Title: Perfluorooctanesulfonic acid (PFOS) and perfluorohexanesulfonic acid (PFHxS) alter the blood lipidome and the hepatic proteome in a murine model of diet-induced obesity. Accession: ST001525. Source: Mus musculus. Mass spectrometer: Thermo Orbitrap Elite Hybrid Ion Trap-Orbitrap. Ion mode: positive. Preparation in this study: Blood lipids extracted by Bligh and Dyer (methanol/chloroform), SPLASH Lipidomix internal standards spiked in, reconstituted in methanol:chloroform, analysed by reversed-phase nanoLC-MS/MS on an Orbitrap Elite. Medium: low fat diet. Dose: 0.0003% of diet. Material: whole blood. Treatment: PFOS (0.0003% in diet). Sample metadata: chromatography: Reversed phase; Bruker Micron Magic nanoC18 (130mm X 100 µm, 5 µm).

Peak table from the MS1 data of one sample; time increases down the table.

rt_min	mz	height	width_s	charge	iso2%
53.62	804.513	1.4e3	52	-	-
53.62	780.525	1.3e3	36	-	-
53.66	611.375	1.8e3	51	-	-
53.68	646.754	1.2e3	22	-	-
53.79	798.503	1.1e3	20	-	-
53.83	868.577	1.7e3	67	-	-
53.85	769.153	1.3e3	15	-	-
53.88	356.073	2.6e3	13	-	-
53.88	399.770	1.3e3	8	-	-
54.02	678.949	1.3e3	87	-	-
54.18	658.414	1.1e3	77	2	-
54.62	430.888	1.6e4	11	1	83
54.62	428.891	7.9e3	13	-	-
54.62	452.870	1.8e3	10	-	-
54.62	454.867	1.6e3	13	-	-
